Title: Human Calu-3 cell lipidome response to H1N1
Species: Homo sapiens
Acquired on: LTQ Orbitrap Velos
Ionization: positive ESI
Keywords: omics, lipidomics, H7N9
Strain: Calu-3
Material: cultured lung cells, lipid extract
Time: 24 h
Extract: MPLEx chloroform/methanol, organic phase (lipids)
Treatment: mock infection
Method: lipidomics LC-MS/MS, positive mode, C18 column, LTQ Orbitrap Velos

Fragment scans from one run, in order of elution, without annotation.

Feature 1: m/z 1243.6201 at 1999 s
509.2804 4
567.5945 3
570.8591 2
621.4091 60
622.3571 100
623.3545 84
625.5665 2
809.2827 2
1172.6427 2
1213.8303 2

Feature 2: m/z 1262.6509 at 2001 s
508.0226 5
643.6434 4
650.4515 6
741.1301 7
751.7257 7
780.5386 7
808.9678 4
946.3992 15
951.6079 100
952.4849 97
983.9783 4
991.9227 5
1031.4611 8
1042.3126 10
1043.1973 7
1125.7990 4
1132.9988 3
1158.9120 17
1164.4053 5
1173.5073 7
1177.5930 10
1202.4490 5

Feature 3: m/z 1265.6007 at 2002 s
643.3615 57
644.3308 100
645.2867 57
645.9078 2

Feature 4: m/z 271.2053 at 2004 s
151.1099 3
159.0866 67
173.0971 7
201.1078 10
215.1011 100

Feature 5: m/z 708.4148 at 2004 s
137.9435 18
243.8134 10
280.2279 40
341.8680 14
426.3687 75
442.1605 33
453.2263 19
459.5598 18
544.8450 36
546.3755 12
553.3887 24
584.6097 19
621.3680 62
623.3722 51
630.1232 34
652.5950 35
657.4594 17
691.8158 85
697.8738 100

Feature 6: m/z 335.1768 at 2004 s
205.0566 5
213.1178 5
215.1875 6
222.9901 20
243.0853 42
249.0556 2
271.1773 31
277.1137 10
279.0840 100
281.1860 4

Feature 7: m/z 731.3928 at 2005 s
184.0187 100
261.9453 24
272.6996 27
372.2764 13
466.8571 22
498.3184 15
513.3501 29
570.1731 34
577.2659 24
586.5280 100
607.4119 50
643.3396 71
657.7344 14
665.2472 75
670.1746 26
675.4167 63
700.5164 20
713.4076 58
714.5385 20

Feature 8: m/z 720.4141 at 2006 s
184.0479 44
213.9303 11
311.2816 11
378.0728 10
387.0809 21
491.0281 7
515.1577 51
535.3043 22
547.5842 43
552.8385 14
628.3678 19
629.1882 27
649.6720 12
650.7029 8
664.2719 41
665.5656 79
703.3102 38
712.5310 100

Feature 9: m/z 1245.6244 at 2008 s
396.0773 9
597.3705 16
623.3062 31
686.1073 13
708.2578 17
740.4988 19
987.7186 26
1087.4758 23
1099.0007 17
1114.6959 77
1152.7126 35
1200.2131 32
1210.9863 41
1227.3903 100

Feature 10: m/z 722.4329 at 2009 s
184.0549 32
307.7733 9
359.2230 39
464.3922 17
466.3701 20
468.4979 24
478.5156 59
496.4052 100
504.2972 22
517.2460 16
545.8578 42
560.7887 9
612.4431 26
647.7003 34
660.2614 14
662.7344 26
663.5553 34
667.2406 42
675.4067 25
677.6416 17
686.4210 9
705.1691 28

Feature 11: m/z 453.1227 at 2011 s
222.9638 25
241.0654 3
279.0266 7
397.0387 100
398.1665 2

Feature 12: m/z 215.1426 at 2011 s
58.6964 12
153.6629 5
159.0678 100
159.7599 7
187.3410 19
197.1612 39

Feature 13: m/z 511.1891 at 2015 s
223.0517 22
224.0551 21
225.0574 13
241.0627 2
242.0657 3
243.0672 2
279.1144 5
280.1178 7
281.1205 7
297.1250 2
298.1286 2
299.1310 3
398.0634 3
399.0653 5
453.1201 1
454.1255 11
455.1287 42
511.1909 100

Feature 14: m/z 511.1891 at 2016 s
223.0361 5
224.0302 6
225.0526 3
279.1018 3
280.1080 4
281.1183 4
399.1435 3
453.1563 2
454.1988 30
455.1518 100

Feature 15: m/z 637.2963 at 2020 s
184.0730 7
393.0861 6
525.1795 23
581.2423 100
637.3041 27

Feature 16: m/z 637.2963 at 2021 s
139.0695 6
206.0510 5
275.2040 3
353.1673 10
372.9886 3
441.3121 3
515.9163 4
539.5062 6
577.4344 8
581.2328 100
581.9244 7
593.4393 9
619.3042 4
630.2620 4

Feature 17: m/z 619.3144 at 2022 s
173.0440 26
233.1009 53
263.3048 17
330.1838 25
337.6903 79
400.1774 30
439.6727 41
479.1986 51
517.1720 44
545.0654 33
548.6852 14
577.0079 100
585.8972 8
601.5865 60
603.9366 39
609.4468 37
616.1972 33

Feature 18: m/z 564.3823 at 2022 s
104.1071 12
147.1167 4
159.0805 9
185.1340 2
193.0411 2
213.1630 2
215.1426 27
223.0515 26
231.0766 3
239.0459 2
241.0632 2
241.1949 2
243.1745 5
271.2055 26
279.1144 34
295.1101 3
297.1243 2
335.1768 14
377.0912 50
397.0638 4
453.1227 32
509.1852 100

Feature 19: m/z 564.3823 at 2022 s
215.2586 7
241.2962 2
271.1449 6
279.2036 3
335.2292 12
351.2899 3
377.1275 18
453.1552 12
509.1707 100

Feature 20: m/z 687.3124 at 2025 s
185.1186 11
219.1037 11
246.2243 25
259.7832 12
279.1134 18
316.7968 16
349.2826 100
379.3593 10
403.3600 14
405.3773 39
497.3536 18
517.2578 16
563.4030 8
589.2997 20
627.2057 15
645.1605 37
646.1494 12
669.4756 9
673.2023 11
674.5102 18
680.7595 12
681.3934 9

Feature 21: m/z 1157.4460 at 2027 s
453.0964 3
481.0789 6
509.1635 3
669.1907 2
683.2285 7
684.2364 17
685.2303 100
1101.3828 24

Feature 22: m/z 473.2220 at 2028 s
147.0206 4
165.0311 3
305.1293 4
361.0916 4
361.1929 100
417.1585 27
417.2554 75
473.2213 25

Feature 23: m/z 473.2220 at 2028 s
303.2464 8
335.1273 3
373.1197 6
417.3097 100
439.2641 9
441.4014 25
455.4409 7

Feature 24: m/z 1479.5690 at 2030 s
806.9006 15
816.5790 18
835.5653 14
890.4014 21
944.4377 10
1087.4988 26
1203.3263 13
1225.0741 10
1274.6692 17
1320.0000 29
1327.2466 12
1328.5154 100
1339.2534 19
1377.3829 27
1379.8540 19
1382.1438 21
1392.5063 21
1418.9309 12
1449.0826 24
1453.5028 10
1461.8402 22
1470.6830 19

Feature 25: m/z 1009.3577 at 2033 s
896.2845 5
897.2454 22
951.3936 4
952.4069 35
953.2960 100
954.0240 4

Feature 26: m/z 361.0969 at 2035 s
147.0609 4
165.0369 3
211.0062 2
305.0564 100
306.0668 7
331.1093 4

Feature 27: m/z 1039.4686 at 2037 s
418.6693 30
508.1703 66
545.2004 30
627.0526 64
633.4592 36
637.2273 44
672.9388 35
797.3687 36
844.0500 29
846.9327 44
938.2300 57
940.8660 33
941.6521 100
954.4188 81
965.5662 36
993.9985 76
997.4371 42
998.5558 76
1003.6512 27
1015.3850 53
1017.1469 29
1021.8494 46

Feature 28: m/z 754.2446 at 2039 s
184.0692 37
335.1918 7
392.4466 6
451.5363 7
472.8502 7
567.4272 6
571.4078 20
613.6772 10
629.6962 15
655.6260 34
656.4838 8
661.5193 16
679.6313 57
694.5454 18
695.5424 40
697.5789 24
698.3572 7
710.1570 7
719.5513 7
725.2977 11
735.6296 100
736.6957 36

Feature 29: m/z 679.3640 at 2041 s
184.0953 29
262.8357 4
317.2591 9
336.1774 7
383.2115 7
409.9753 3
526.2050 13
539.3506 16
545.2687 6
591.6072 18
594.6304 11
605.5536 17
618.1101 7
621.5259 5
623.2794 14
627.3785 13
636.3644 11
637.8213 6
652.4788 19
661.5970 100
662.8697 19
670.3777 16

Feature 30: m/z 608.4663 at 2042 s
165.9370 2
183.9622 100
313.1855 2
354.0532 4
357.0157 3
409.2003 2
413.3353 9
439.3210 3
481.1088 5
552.3442 4
553.3268 3
566.3416 2
569.1913 5
571.1735 4
579.4137 6
587.7111 7
590.4369 18
591.5734 2
608.4589 57

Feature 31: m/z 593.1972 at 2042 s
138.9927 2
285.0059 13
373.1102 8
479.0801 19
497.0917 2
537.1332 100

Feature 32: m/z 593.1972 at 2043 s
278.2427 2
310.3198 3
323.3869 3
363.2732 4
505.4542 16
506.4247 4
532.5407 3
537.2131 100
538.1980 7
546.6380 3
549.0457 5
557.4219 3
561.3051 2
565.4114 2
574.5613 11
575.6089 10
576.7800 3
583.5466 4

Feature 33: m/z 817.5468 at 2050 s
120.9660 23
163.1115 20
184.0732 100
185.0770 9
219.1744 71
283.0184 11
311.2574 8
337.2751 8
339.2893 15
359.2586 8
361.2764 9
381.2422 10
383.2540 7
409.2679 9
431.2260 8
457.2359 9
459.2501 11
479.2162 14
481.2312 17
507.2452 5
643.2802 8
719.5052 5

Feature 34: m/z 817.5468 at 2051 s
184.0529 6
381.3961 4
457.3342 22
459.2856 31
461.2333 13
462.3757 7
463.3188 4
464.3362 6
479.2316 69
481.2460 21
507.3387 18
576.2499 64
577.3503 5
609.6508 5
613.3573 5
632.3238 100
688.4924 26
719.5405 9
757.5289 10
758.5472 10
799.4957 26
800.5106 5

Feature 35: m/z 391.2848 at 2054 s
113.0561 30
148.9447 98
166.9645 21
261.0269 34
279.0775 100
373.2703 4

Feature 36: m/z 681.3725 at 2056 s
199.1169 15
323.3156 19
379.3580 17
419.0898 17
500.6929 24
501.5465 14
518.6594 23
521.4081 17
522.3894 14
539.2000 17
557.5173 16
561.4811 36
583.5621 25
596.8502 16
620.4681 15
621.4224 38
622.3864 25
623.3600 21
625.2714 14
663.1584 100
663.9698 17
673.4295 26

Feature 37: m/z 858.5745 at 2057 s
183.9816 100
389.3585 8
467.3613 8
514.4658 10
523.1801 10
549.7088 9
597.6528 12
598.5502 19
602.3042 8
640.4120 8
662.4205 10
673.6649 28
756.6471 7
771.5013 33
772.6757 14
773.8446 20
799.6622 25
802.5583 10
815.9714 9
826.6008 9
840.6927 31
841.5812 30

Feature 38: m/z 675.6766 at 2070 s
185.1227 20
223.0882 10
368.7072 14
470.2530 9
508.2220 14
529.4377 9
539.0528 11
544.3981 10
545.4146 12
558.8284 8
577.6698 22
587.5588 10
590.5212 14
591.1361 14
600.5852 12
601.4961 13
615.2739 16
616.9361 27
631.4031 15
646.6130 10
657.4619 100
671.8121 13

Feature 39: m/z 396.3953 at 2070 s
95.0860 4
110.8902 5
152.8718 4
159.0805 14
172.1374 5
175.0149 7
195.0555 5
223.0515 100
240.0869 5
241.0622 31
254.1115 5
300.0708 4
303.0204 4

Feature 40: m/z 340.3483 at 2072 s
227.1384 2
228.2555 2
242.2646 2
256.2583 3
270.3184 3
284.2774 3
303.3503 4
304.2859 2
305.3076 45
322.3027 7
323.2900 100

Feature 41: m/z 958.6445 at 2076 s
575.6324 8
620.7570 18
621.3956 100
675.6891 12
704.3641 7
762.2217 10
795.9261 7
796.7222 15
838.5646 20
871.6925 10
873.5870 29
874.5907 13
896.4414 15
898.5068 10
900.2982 11
901.1903 7
915.0387 10
916.4097 9
922.6586 10
940.6915 11
941.7529 8
944.4480 9

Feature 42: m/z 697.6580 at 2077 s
373.2122 7
475.2813 11
518.4373 29
520.7101 8
536.4953 13
537.4811 8
559.1703 6
561.4794 13
565.5123 11
574.4921 12
577.3723 9
579.1580 9
599.6357 100
638.5875 24
641.3879 12
653.3592 12
655.3773 7
661.2708 8
666.9720 9
670.4965 12
679.4799 43
680.5005 7

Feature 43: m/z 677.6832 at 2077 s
156.1803 5
160.9486 5
184.0728 100
230.1640 6
305.3250 6
386.2558 7
457.4598 6
528.8569 6
553.2476 6
571.1807 6
600.9036 7

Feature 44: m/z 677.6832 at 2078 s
265.2652 17
279.1771 24
423.4320 43
487.1215 34
523.2080 18
526.2098 63
580.4473 25
585.2667 26
587.0348 18
590.5485 100
592.5396 84
593.3169 26
597.7905 46
599.1185 19
602.6787 22
605.3160 24
617.3271 62
618.3704 20
621.1904 23
622.1225 16
659.3506 83
660.2175 42

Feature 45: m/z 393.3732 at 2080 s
99.0372 3
109.0826 100
170.0324 6
179.1815 3
183.2078 5
183.9487 2
185.0452 4
219.0910 4
231.0762 5
267.2830 10
285.1997 4
309.1582 3
337.1131 9
365.8672 7
370.7368 7
376.2598 8
377.2794 3

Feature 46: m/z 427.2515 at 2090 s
111.1245 2
129.0507 14
141.1840 2
164.9862 3
178.9429 47
194.9465 3
246.9997 66
261.0077 70
263.0767 2
269.1525 100
287.1742 26
329.0923 86
329.9659 2
343.1906 5
345.1927 2
347.1708 3
409.3239 8
410.4547 2
411.2882 2

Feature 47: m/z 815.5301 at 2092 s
184.0545 14
459.1713 94
460.0768 4
461.2608 21
463.2447 100
464.1345 10
477.2714 15
481.2487 5
555.4020 8
630.4010 7
634.5423 5
643.4656 8
710.6206 4
717.6334 8
755.3329 4
756.6875 10
775.9253 7
779.5322 7
797.6034 31
798.6139 4
809.0076 4

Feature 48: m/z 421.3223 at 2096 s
127.1387 51
128.1664 13
155.0847 11
263.0861 14
275.2606 18
276.1821 52
277.2201 37
280.1398 11
289.2975 11
290.1996 14
291.1885 7
295.1348 16
336.2400 7
347.3561 7
359.3935 7
361.1400 31
363.0829 8
364.9986 10
375.3759 14
385.2937 10
403.3620 100
404.1959 8

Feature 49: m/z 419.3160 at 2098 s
71.0726 4
85.0963 10
99.1139 2
113.0697 10
127.0476 49
141.0438 11
149.0285 3
261.0695 20
274.2766 7
275.0965 100
279.1589 4
289.0406 25
293.1271 17
307.1117 5

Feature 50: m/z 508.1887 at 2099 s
236.9993 21
311.0309 4
354.3770 7
449.9436 8
459.1017 100
490.3033 20

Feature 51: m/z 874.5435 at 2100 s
184.0966 13
313.9712 8
390.1274 13
490.9433 9
590.3546 16
614.5856 8
673.9553 9
689.7115 100
716.9465 8
746.7167 9
754.5569 15
787.5533 35
788.5543 8
789.5526 24
793.9471 16
811.6653 11
815.7347 24
816.8171 24
828.6686 8
845.0033 9
847.6332 10
856.7216 50

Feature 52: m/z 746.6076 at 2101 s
183.9963 100
648.5748 3
661.4733 4
686.2445 3
687.2788 7
692.4666 2
728.5997 11
729.4934 5

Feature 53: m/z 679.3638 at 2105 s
184.0366 41
300.1394 8
350.2978 7
353.2919 11
388.0877 10
494.9612 9
505.2842 8
509.2762 6
559.6092 6
561.5698 9
590.1423 10
594.4077 10
618.9045 15
619.6855 9
621.2692 9
623.4603 6
643.4713 12
651.4920 6
657.4980 12
660.7196 31
661.4875 100
662.5373 85

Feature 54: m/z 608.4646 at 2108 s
147.0403 8
167.8606 2
177.1718 9
184.1260 52
199.0659 3
223.8726 2
408.1432 15
428.3689 8
476.1025 4
521.1957 5
523.1965 10
527.4897 5
534.4081 4
547.4586 100
548.3329 5
550.3662 8
551.4657 6
552.3521 8
566.0991 8
577.0591 6
590.2560 48
603.3020 4

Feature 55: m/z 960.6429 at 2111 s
482.5685 16
519.1129 21
571.5493 17
591.4269 18
687.4231 20
699.7289 27
716.7859 20
782.4613 20
811.5070 35
814.6322 24
815.6682 33
818.6696 18
840.6727 100
871.6686 17
872.6425 31
875.4668 86
880.8599 19
901.5326 31
902.5349 82
942.7731 80
943.5309 21
955.2800 20

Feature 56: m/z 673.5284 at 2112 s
184.0965 22
309.2163 4
325.0221 5
355.2503 6
443.7220 4
452.3072 7
463.3314 5
490.4896 17
539.1602 13
566.3868 9
569.4309 16
575.3105 11
613.5145 46
614.3706 100
615.2974 9
617.0894 15
637.4705 5
645.5710 17
652.4521 18
655.4551 25
656.3755 9
664.9207 16

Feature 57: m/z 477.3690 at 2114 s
148.9390 5
180.0044 5
268.0492 6
342.8275 10
351.0711 5
357.4400 6
366.0430 8
377.8588 7
391.9855 5
393.0096 5
403.1929 9
417.2047 24
421.2169 5
431.2613 5
432.1431 5
433.0518 24
435.0038 11
441.3051 15
455.4455 9
459.3849 100
460.3208 48
461.0504 6

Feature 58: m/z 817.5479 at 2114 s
282.9843 9
313.3555 3
407.2989 6
433.2908 31
459.3000 9
479.3786 13
481.2331 4
487.2863 2
505.2486 100
506.1131 5
507.4561 7
576.0665 3
583.5858 3
708.5924 4
719.5791 5
729.9840 3
757.6753 4
758.5078 3
760.7341 3
761.5577 3
799.5791 27
800.5381 2

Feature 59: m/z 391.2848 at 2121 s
71.0882 7
113.0395 29
148.9523 80
166.9529 18
259.8811 2
261.0362 24
279.1002 100
373.3248 4

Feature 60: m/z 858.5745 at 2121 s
184.0031 82
417.2425 14
504.1707 15
536.2969 11
578.2317 12
594.5325 16
596.2965 18
598.6857 27
623.4283 11
651.5472 13
673.3994 49
675.5173 23
683.2231 16
696.6227 13
718.6554 11
726.3015 11
754.6559 10
769.3601 19
771.6161 38
798.9949 16
799.6495 14
840.5266 100

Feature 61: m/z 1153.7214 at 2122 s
379.0153 7
383.0737 23
389.2690 7
503.4516 23
576.6438 13
616.8047 11
678.7712 6
734.4678 16
759.5730 26
804.5682 12
833.6423 12
857.1205 22
911.8362 54
943.6886 100
951.4410 20
1004.3500 14
1064.5128 11
1068.4662 18
1123.7319 12
1135.8057 81
1136.9701 38
1141.6058 89

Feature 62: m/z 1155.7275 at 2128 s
286.0812 32
430.1832 20
487.2627 20
634.3514 17
772.8461 29
825.2853 17
843.6144 17
891.4503 34
926.1368 19
927.2084 27
1028.1299 17
1032.4990 17
1068.4135 17
1070.6675 46
1095.5476 27
1099.5087 100
1100.8876 16
1120.8341 19
1123.7993 19
1125.3042 27
1138.2983 44
1140.1265 29

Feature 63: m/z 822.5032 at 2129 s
184.0730 15
219.1741 4
343.1627 1
386.1680 46
604.3347 48
639.4977 2
822.5009 100
